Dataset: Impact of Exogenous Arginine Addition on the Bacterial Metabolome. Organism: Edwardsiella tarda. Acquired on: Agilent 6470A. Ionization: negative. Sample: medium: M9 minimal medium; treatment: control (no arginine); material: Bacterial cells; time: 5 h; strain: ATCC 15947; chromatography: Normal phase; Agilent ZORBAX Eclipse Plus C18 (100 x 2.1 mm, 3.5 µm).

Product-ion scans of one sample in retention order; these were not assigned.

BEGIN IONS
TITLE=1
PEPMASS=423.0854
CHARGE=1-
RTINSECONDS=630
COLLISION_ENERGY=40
78.958 10
110.984 7
167.010 9
255.233 100
END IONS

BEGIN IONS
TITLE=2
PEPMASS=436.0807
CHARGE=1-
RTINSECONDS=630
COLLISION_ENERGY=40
78.958 10
110.984 8
167.010 11
267.233 100
268.236 53
END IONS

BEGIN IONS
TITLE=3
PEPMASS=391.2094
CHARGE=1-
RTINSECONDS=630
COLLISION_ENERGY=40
82.995 9
93.978 10
112.984 44
138.933 9
146.172 9
165.177 8
255.232 100
266.984 12
323.219 61
END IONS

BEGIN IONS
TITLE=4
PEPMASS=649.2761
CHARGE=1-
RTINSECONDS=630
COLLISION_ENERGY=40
78.958 100
104.953 14
112.985 21
152.995 60
167.011 22
171.005 41
220.102 37
220.127 14
234.999 9
267.233 8
445.241 9
541.101 8
649.285 25
END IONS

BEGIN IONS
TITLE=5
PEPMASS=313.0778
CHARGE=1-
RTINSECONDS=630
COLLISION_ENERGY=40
74.990 33
91.021 100
93.000 11
152.994 10
170.854 7
205.832 7
267.235 16
END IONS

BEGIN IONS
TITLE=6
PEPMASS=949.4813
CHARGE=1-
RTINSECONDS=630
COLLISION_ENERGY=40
78.958 28
110.984 22
116.857 4
152.994 13
166.837 4
167.010 23
224.848 6
255.233 100
267.233 99
268.235 5
423.252 44
435.251 54
491.241 12
503.244 13
548.131 4
852.638 5
881.496 16
END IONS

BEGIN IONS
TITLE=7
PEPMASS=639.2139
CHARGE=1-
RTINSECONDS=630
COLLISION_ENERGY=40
78.958 9
110.984 8
112.984 19
167.011 13
267.233 100
268.236 4
435.251 53
503.239 29
END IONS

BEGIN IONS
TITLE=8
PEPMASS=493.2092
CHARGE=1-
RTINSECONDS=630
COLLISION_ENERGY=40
78.958 25
110.984 8
152.995 4
167.010 13
217.922 7
217.948 15
255.232 12
256.236 8
257.239 14
267.233 100
268.237 9
295.263 15
296.267 28
425.256 22
435.251 32
493.208 31
END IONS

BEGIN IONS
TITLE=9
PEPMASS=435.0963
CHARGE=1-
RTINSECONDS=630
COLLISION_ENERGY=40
78.958 8
110.984 7
167.010 9
267.233 100
END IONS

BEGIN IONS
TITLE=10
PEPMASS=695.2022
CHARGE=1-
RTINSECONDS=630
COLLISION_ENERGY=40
78.958 11
110.984 6
112.984 34
167.010 17
219.258 26
234.998 5
255.233 100
255.263 5
256.236 5
320.781 5
323.220 4
423.252 26
459.702 5
491.238 41
END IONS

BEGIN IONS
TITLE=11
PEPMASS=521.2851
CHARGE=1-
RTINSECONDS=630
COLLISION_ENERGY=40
112.984 100
180.972 14
248.960 40
293.248 16
316.948 13
521.290 7
END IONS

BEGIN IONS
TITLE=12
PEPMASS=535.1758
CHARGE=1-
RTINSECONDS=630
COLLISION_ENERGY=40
54.945 11
59.071 10
78.958 100
99.925 14
100.933 18
110.984 18
115.919 18
115.988 10
116.928 16
152.995 34
167.011 17
178.883 24
179.891 27
193.907 36
194.914 16
196.894 37
338.366 13
456.238 11
491.185 21
535.176 97
END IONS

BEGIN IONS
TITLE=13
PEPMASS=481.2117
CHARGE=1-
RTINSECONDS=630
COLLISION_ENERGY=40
65.028 5
78.958 21
110.984 6
152.994 17
167.010 7
224.827 5
224.851 8
253.217 95
255.233 100
423.251 33
END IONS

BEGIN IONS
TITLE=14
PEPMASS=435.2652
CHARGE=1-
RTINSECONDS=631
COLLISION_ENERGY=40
78.958 9
110.984 7
167.010 8
267.233 100
END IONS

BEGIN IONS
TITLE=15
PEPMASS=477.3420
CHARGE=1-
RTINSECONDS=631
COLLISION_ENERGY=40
78.958 100
253.215 66
267.232 89
281.247 99
END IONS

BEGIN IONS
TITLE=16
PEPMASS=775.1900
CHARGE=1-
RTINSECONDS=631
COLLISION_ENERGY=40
78.958 11
110.984 9
112.984 54
167.010 18
180.973 4
218.754 7
218.812 4
248.960 8
267.233 100
373.020 4
435.252 27
503.239 39
593.215 7
END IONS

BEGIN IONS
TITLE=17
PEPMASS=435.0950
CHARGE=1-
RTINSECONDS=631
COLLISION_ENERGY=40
78.958 10
110.984 7
167.010 8
267.233 100
END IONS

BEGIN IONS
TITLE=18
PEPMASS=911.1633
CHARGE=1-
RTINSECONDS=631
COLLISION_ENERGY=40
78.958 14
112.984 83
167.010 15
180.972 10
248.961 20
255.233 17
256.234 6
267.233 100
268.236 7
281.250 6
423.251 7
435.253 15
446.927 6
464.280 9
465.281 6
503.238 27
571.223 8
593.211 10
635.340 6
639.218 9
650.744 6
660.735 6
END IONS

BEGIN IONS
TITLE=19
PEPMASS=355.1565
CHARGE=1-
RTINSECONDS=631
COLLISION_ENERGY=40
99.925 53
115.919 15
116.927 68
210.997 18
224.839 14
355.157 100
END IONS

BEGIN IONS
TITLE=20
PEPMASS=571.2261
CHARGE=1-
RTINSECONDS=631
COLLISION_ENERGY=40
78.958 9
110.984 7
112.985 5
167.010 10
218.184 5
267.233 100
435.251 54
503.238 24
END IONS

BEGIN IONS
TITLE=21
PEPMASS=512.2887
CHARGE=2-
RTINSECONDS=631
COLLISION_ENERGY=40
78.958 12
152.995 34
218.140 5
218.174 13
218.689 5
218.711 12
218.733 7
267.233 100
268.236 5
387.175 6
512.288 22
603.347 4
757.353 11
END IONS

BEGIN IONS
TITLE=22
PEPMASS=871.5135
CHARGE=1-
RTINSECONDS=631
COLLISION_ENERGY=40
78.958 12
110.984 8
119.038 4
167.011 11
256.236 7
267.233 100
372.458 4
424.250 6
435.251 76
END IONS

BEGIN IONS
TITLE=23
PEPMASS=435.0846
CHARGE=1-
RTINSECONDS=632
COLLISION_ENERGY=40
78.958 8
110.984 6
167.011 8
267.233 100
END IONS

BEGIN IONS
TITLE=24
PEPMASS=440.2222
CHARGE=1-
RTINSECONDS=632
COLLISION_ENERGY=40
99.924 100
115.919 11
116.927 5
155.951 35
219.258 16
283.264 10
440.223 89
END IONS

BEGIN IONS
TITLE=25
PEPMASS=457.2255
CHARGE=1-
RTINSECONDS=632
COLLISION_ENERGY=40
71.013 8
78.958 26
81.986 7
99.924 26
100.932 20
110.984 12
115.919 100
116.927 80
167.011 36
172.954 64
212.110 7
221.273 31
268.332 7
271.941 7
399.190 7
457.226 43
END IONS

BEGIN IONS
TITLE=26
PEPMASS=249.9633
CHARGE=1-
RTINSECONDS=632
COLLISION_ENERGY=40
79.956 23
112.984 100
113.988 86
138.139 8
218.195 21
218.221 71
END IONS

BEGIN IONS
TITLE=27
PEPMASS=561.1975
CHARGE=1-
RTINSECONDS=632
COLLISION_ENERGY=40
78.958 25
102.955 18
110.984 10
111.857 6
112.976 7
114.932 7
152.995 12
167.010 27
217.885 16
217.918 52
218.747 17
218.774 7
222.042 7
255.231 13
256.234 9
257.239 15
267.232 100
425.257 18
435.249 14
493.207 40
END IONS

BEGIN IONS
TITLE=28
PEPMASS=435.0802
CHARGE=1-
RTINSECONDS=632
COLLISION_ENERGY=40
78.958 9
110.984 6
167.010 8
267.233 100
END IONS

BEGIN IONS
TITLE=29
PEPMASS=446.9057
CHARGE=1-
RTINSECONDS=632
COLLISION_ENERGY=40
60.016 4
78.958 6
98.114 4
146.960 38
174.955 100
242.943 39
279.233 14
418.918 5
END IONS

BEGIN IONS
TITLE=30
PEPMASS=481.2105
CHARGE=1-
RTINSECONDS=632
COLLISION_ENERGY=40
78.958 18
110.984 8
152.995 20
167.011 11
185.022 5
253.217 83
255.233 100
423.252 35
437.394 4
481.207 21
END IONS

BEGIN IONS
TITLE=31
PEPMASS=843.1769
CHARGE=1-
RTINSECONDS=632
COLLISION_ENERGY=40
78.958 10
110.984 5
112.984 82
157.077 5
167.010 17
180.971 12
248.959 17
259.192 6
267.233 100
435.250 23
446.925 9
503.237 48
593.209 14
END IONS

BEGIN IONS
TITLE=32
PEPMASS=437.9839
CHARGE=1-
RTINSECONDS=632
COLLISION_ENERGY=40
78.958 19
110.984 10
167.010 9
169.015 4
217.910 7
267.233 53
268.236 50
269.239 100
270.242 9
END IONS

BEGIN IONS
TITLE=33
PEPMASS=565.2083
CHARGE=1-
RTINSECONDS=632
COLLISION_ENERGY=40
78.958 100
110.984 27
123.132 22
152.995 53
164.926 55
167.010 54
221.118 22
267.232 29
268.973 46
387.163 44
519.206 86
END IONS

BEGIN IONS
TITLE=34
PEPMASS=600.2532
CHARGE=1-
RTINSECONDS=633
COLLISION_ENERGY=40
78.958 32
112.984 14
152.995 25
217.778 37
217.813 10
224.835 16
267.232 100
268.237 18
279.234 26
309.226 12
464.280 60
532.269 14
END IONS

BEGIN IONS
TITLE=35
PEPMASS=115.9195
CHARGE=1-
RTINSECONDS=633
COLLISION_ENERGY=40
99.925 30
100.925 1
115.920 100
END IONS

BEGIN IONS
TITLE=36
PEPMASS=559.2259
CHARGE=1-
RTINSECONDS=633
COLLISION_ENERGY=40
78.958 14
110.984 8
112.984 6
152.995 7
167.010 13
217.923 6
255.233 100
423.251 57
491.238 25
END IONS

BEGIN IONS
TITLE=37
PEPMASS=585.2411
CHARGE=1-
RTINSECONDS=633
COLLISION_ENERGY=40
78.958 5
112.985 5
255.094 4
281.248 100
282.252 5
444.796 5
449.266 45
472.466 4
517.257 15
END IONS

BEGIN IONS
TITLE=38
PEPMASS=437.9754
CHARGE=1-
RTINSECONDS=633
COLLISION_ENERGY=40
78.958 17
110.984 9
167.010 10
169.015 5
267.233 51
268.236 51
269.239 100
270.242 9
END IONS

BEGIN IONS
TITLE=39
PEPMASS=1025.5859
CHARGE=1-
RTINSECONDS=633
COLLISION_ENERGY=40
78.958 88
96.968 9
112.984 6
152.995 100
218.021 5
267.233 68
560.299 29
694.474 5
1025.584 28
END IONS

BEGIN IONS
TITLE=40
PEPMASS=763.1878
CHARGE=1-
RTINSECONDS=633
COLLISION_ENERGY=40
78.958 14
81.957 7
112.985 67
167.010 22
200.201 9
202.807 8
224.845 10
255.232 100
423.253 33
458.853 10
491.239 53
581.204 10
END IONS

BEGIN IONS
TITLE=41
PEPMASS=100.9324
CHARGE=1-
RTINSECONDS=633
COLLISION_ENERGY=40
71.049 1
86.000 2
98.030 1
100.932 100
END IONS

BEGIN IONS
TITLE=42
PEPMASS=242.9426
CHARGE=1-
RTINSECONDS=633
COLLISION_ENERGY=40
118.965 17
146.960 83
174.955 100
202.993 4
END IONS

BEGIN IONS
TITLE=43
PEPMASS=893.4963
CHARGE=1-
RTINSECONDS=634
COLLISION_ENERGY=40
78.958 16
110.984 9
167.010 9
267.233 100
435.251 64
893.487 7
END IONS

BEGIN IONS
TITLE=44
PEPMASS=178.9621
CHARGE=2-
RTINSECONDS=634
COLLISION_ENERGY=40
92.994 4
110.974 100
150.953 9
END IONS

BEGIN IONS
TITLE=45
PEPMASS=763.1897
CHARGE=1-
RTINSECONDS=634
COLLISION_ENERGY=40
78.958 11
112.984 64
167.010 20
180.972 10
217.801 83
232.144 7
255.233 100
255.261 11
287.747 7
405.500 7
423.253 27
442.065 6
461.227 6
491.240 45
541.779 7
543.139 8
END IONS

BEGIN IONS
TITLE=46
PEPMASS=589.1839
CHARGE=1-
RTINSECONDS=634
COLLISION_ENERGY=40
100.932 5
112.984 100
115.919 19
130.943 15
180.972 16
248.960 50
316.947 25
END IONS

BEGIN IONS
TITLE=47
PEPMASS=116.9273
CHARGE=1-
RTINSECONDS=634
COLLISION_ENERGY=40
99.924 18
100.925 4
116.928 100
END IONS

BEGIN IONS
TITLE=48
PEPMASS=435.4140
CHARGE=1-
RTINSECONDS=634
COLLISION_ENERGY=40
78.958 9
110.984 7
167.010 8
267.233 100
268.236 6
END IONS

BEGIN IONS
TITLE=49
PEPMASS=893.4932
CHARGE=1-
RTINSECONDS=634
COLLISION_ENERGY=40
78.958 15
110.984 7
167.010 9
217.792 9
217.819 9
267.233 100
435.251 66
893.494 8
END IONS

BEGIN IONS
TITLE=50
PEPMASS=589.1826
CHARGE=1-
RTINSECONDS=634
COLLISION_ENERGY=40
100.932 5
112.984 100
115.919 20
130.943 15
180.972 15
217.746 10
248.960 50
316.947 27
END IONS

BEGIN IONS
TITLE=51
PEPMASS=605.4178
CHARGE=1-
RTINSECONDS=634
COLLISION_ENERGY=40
78.958 12
110.984 5
112.984 23
129.974 4
152.995 10
161.804 5
170.898 4
218.123 9
218.149 41
227.201 100
248.960 9
267.233 8
605.421 9
END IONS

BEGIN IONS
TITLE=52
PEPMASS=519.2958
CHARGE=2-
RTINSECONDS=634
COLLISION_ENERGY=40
78.958 45
110.974 15
110.984 15
152.994 33
164.926 9
167.011 34
173.988 6
178.962 7
217.926 20
217.952 55
250.962 9
254.221 13
267.232 100
281.247 44
282.253 20
283.255 46
314.983 8
387.164 21
435.252 8
451.271 53
589.196 6
603.352 6
END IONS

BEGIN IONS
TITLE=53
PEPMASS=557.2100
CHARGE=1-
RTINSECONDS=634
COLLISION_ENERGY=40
78.958 33
110.974 47
110.982 10
148.956 23
152.995 53
161.878 9
181.817 10
207.163 10
216.943 14
217.932 45
217.975 12
224.859 17
224.952 10
253.217 100
264.283 10
267.233 14
348.727 14
409.860 10
421.033 11
421.236 62
489.227 22
END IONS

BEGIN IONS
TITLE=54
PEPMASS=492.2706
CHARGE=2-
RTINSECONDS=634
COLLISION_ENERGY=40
78.958 19
110.984 8
152.995 9
167.010 12
196.037 6
218.610 5
227.201 15
255.233 34
256.236 100
267.233 32
295.264 66
423.250 5
424.254 94
END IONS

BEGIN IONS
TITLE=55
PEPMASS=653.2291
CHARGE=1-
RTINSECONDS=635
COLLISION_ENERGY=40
55.925 5
78.958 8
112.984 18
136.103 5
281.248 100
316.128 6
409.883 5
449.268 43
453.511 5
459.729 6
517.257 22
END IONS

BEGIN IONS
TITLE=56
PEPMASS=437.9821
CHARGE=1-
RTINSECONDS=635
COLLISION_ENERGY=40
78.958 16
110.984 10
167.010 9
218.224 5
267.233 53
268.236 50
269.239 100
270.242 8
END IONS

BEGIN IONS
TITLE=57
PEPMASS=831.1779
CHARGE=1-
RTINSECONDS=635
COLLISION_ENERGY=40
78.958 30
112.984 100
196.111 12
197.133 12
234.998 12
248.959 21
255.233 92
310.954 12
359.029 11
396.932 12
423.253 23
491.237 45
694.806 15
END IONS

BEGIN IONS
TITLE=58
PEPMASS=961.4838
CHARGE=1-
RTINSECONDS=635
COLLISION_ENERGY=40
78.958 12
110.984 5
112.984 6
167.011 10
267.233 100
268.236 4
435.251 51
436.254 6
503.239 14
893.502 12
END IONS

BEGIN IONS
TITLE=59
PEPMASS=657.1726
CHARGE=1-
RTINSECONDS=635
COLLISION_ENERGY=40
112.984 100
115.919 10
130.943 7
180.972 12
248.960 47
316.948 32
384.935 8
END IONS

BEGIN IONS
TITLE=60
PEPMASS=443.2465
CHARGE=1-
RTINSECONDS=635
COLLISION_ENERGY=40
102.956 27
112.984 9
238.931 12
359.103 5
359.154 100
360.156 6
427.216 43
443.246 14
END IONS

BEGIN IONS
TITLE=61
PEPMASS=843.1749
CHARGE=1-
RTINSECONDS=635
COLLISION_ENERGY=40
69.919 7
78.958 8
112.984 83
138.957 6
167.010 17
180.973 11
218.981 51
241.768 7
248.960 21
267.232 100
316.949 6
353.243 6
360.892 7
374.131 6
435.254 21
503.239 48
571.221 7
593.211 8
END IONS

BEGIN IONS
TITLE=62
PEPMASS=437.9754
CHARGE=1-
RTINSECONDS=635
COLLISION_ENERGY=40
78.958 16
110.984 10
167.010 8
267.233 57
268.236 51
269.239 100
270.242 8
END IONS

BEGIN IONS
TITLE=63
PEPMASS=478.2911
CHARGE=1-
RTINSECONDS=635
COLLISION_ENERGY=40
58.972 10
78.958 27
87.988 10
152.994 22
218.851 100
227.201 17
253.219 31
267.233 72
281.249 73
462.332 11
END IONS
